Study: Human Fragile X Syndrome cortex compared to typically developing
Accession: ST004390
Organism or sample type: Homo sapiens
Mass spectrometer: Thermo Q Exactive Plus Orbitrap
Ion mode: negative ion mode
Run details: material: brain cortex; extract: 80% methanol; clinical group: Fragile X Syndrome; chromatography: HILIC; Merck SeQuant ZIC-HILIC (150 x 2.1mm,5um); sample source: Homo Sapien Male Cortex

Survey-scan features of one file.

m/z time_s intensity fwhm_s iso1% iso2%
370.170 124 4.0e4 24 - -
400.144 124 3.6e4 7 - -
630.004 124 3.5e4 10 - -
369.157 124 3.5e4 4 - -
231.124 124 3.4e4 14 - -
624.338 124 3.4e4 6 - -
329.117 124 3.3e4 6 - -
255.135 124 3.2e4 6 - -
439.198 124 3.2e4 6 - -
511.290 124 3.2e4 6 - -
736.714 126 3.2e5 6 81 -
227.140 126 2.1e5 4 - -
558.009 126 2.1e5 4 94 -
637.973 126 1.9e5 4 79 -
339.166 126 1.6e5 4 - -
306.077 126 1.4e5 5 - -
555.656 126 1.3e5 4 - -
546.852 126 1.3e5 3 - -
717.975 126 1.3e5 6 - -
971.479 126 1.2e5 6 118 -
485.487 126 1.2e5 4 63 -
947.520 126 1.1e5 30 - -
359.111 126 1.1e5 5 - -
241.119 126 1.0e5 10 - -
460.176 126 1.0e5 5 - -
136.076 126 9.7e4 12 - -
273.092 126 9.5e4 4 - -
555.254 126 9.2e4 4 - -
825.932 126 9.1e4 6 - -
551.001 126 8.3e4 4 - -
538.018 126 8.2e4 4 71 -
570.169 126 8.1e4 10 32 -
960.529 126 7.5e4 4 - -
607.289 126 6.5e4 4 - -
694.320 126 6.3e4 4 - -
286.177 126 6.2e4 7 - -
540.941 126 6.0e4 7 72 -
277.123 126 5.0e4 6 - -
286.075 126 4.9e4 6 - -
386.164 126 4.6e4 12 - -
549.447 126 4.0e4 4 - -
432.181 126 1.8e5 5 23 -
247.112 126 1.6e5 10 - -
293.151 126 1.3e5 17 14 -
295.140 126 6.5e4 4 - -
531.249 126 6.1e4 4 - -
363.218 126 4.8e4 19 - -
415.137 126 3.5e4 6 - -
259.130 126 3.4e4 7 - -
327.135 126 3.3e4 9 - -
650.259 126 3.2e4 7 - -
184.097 127 2.3e5 22 - -
380.111 127 6.7e4 8 51 -
570.670 127 7.1e4 8 36 -
116.906 128 1.2e5 15 - -
118.903 128 1.0e5 17 - -
91.029 128 1.0e5 6 - -
217.065 128 8.9e4 19 - -
826.678 128 4.4e4 28 - -
886.555 128 4.1e4 16 - -
182.045 130 8.4e4 17 - -
822.585 130 4.5e4 19 - -
101.944 130 3.7e4 12 - -
904.620 130 3.5e4 15 - -
790.543 130 3.2e4 20 - -
795.560 131 4.9e4 10 - -
94.992 131 3.4e4 16 - -
135.044 133 6.3e4 48 - -
888.626 133 4.4e4 17 - -
156.066 133 3.8e4 29 - -
221.068 133 3.8e4 26 - -
155.070 133 3.5e4 28 - -
125.096 133 3.4e4 23 - -
229.941 134 6.3e4 13 - -
160.043 134 5.1e4 39 - -
123.901 134 4.7e4 45 - -
235.109 134 4.4e4 39 - -
836.956 134 4.1e4 19 - -
924.990 134 3.4e4 15 - -
239.060 134 3.3e4 22 - -
140.107 134 3.2e4 7 - -
215.959 136 5.5e4 16 - -
137.060 136 4.6e4 51 - -
145.051 137 2.4e5 17 - -
148.051 137 1.2e5 22 - -
203.001 137 1.1e5 16 - -
136.051 137 9.2e4 22 - -
122.035 137 7.4e4 16 - -
146.071 137 6.9e4 20 - -
172.062 137 5.4e4 13 - -
202.073 137 5.1e4 20 - -
125.035 137 4.9e4 9 - -
95.024 137 4.3e4 20 - -
190.073 137 4.2e4 16 - -
108.055 137 4.0e4 17 - -
187.062 137 3.6e4 16 - -
134.071 137 3.4e4 6 - -
216.089 137 3.4e4 15 - -
146.035 137 3.3e4 20 - -
132.056 139 3.4e5 17 9 -
131.035 139 1.5e5 15 - -
130.040 139 1.4e5 15 - -
118.040 139 1.3e5 15 - -
157.051 139 1.3e5 15 - -
105.045 139 1.1e5 25 - -
144.056 139 7.2e4 15 - -
198.078 139 6.9e4 15 - -
147.067 139 6.9e4 17 - -
189.077 139 5.3e4 6 - -
199.006 139 5.0e4 17 - -
173.046 139 3.9e4 15 - -
160.051 139 3.5e4 17 - -
210.078 139 3.5e4 13 - -
201.077 139 3.2e4 20 - -
220.065 140 3.1e5 40 - -
942.486 140 3.3e4 16 110 -
77.968 140 3.2e4 13 - -
102.055 142 3.5e5 29 - -
196.010 142 2.4e5 19 - -
90.008 143 2.1e5 35 - -
151.039 143 9.2e4 36 - -
148.043 143 8.5e4 13 - -
162.066 143 6.5e4 16 - -
836.454 143 4.6e4 42 - -
133.040 143 3.7e4 16 - -
183.067 143 3.6e4 17 - -
952.503 143 3.5e4 16 96 -
88.039 144 2.7e5 84 - -
175.062 144 6.0e4 17 - -
149.046 144 5.3e4 15 - -
930.990 144 3.9e4 13 - -
225.089 144 3.7e4 7 - -
101.944 144 3.2e4 6 - -
121.028 146 2.9e5 13 - -
188.092 146 2.2e5 55 13 -
263.104 146 1.9e5 65 16 -
91.029 146 1.7e5 7 - -
131.070 146 1.4e5 48 - -
150.066 146 8.8e4 17 - -
138.019 146 7.5e4 22 - -
162.055 146 6.5e4 19 - -
138.066 146 5.3e4 16 - -
177.077 146 4.9e4 15 - -
213.089 146 4.1e4 13 - -
111.055 147 3.7e4 15 - -
180.033 149 6.0e4 25 - -
202.054 152 7.0e4 58 - -
101.944 152 3.3e4 32 - -
155.107 152 3.2e4 99 - -
90.008 153 1.6e5 7 - -
150.055 153 6.0e4 23 - -
74.989 153 3.5e4 52 - -
103.613 153 3.2e4 13 - -
135.944 155 4.9e4 84 - -
732.701 155 3.9e4 22 - -
142.050 156 8.9e4 59 - -
836.956 156 4.6e4 19 - -
186.114 156 4.0e4 184 - -
91.029 158 1.4e5 6 - -
204.124 158 4.1e4 28 - -
942.487 159 4.4e4 10 85 -
136.996 159 4.1e4 151 - -
148.039 161 6.8e4 19 - -
162.957 161 4.0e4 67 - -
173.046 162 5.2e4 22 - -
160.051 162 4.1e4 16 - -
924.990 162 3.6e4 19 - -
916.474 162 3.4e4 16 - -
150.066 163 1.2e5 25 - -
102.055 165 2.3e5 12 - -
171.067 165 1.6e5 25 - -
157.051 165 1.4e5 14 - -
133.051 165 1.4e5 25 - -
148.051 165 1.4e5 19 - -
186.078 165 1.1e5 25 - -
133.040 165 4.8e4 20 - -
187.062 165 4.7e4 23 - -
96.055 165 4.5e4 30 - -
210.078 165 4.4e4 14 - -
183.067 165 4.1e4 6 - -
84.008 165 3.5e4 86 - -
180.015 165 3.4e4 23 - -
156.056 165 3.4e4 6 - -
172.062 166 6.4e4 16 - -
719.366 166 6.1e4 19 - -
198.954 166 5.1e4 145 - -
212.094 166 3.2e4 15 - -
91.029 169 2.1e5 14 - -
124.050 169 1.1e5 19 - -
96.008 169 4.0e4 49 - -
79.745 169 3.2e4 10 - -
145.051 171 3.3e5 25 - -
136.051 171 1.3e5 25 - -
122.035 171 1.1e5 22 - -
107.024 171 9.4e4 26 - -
138.066 171 7.3e4 25 - -
198.078 171 7.0e4 23 - -
134.071 171 5.6e4 14 - -
123.019 171 5.0e4 22 - -
146.035 171 4.9e4 14 - -
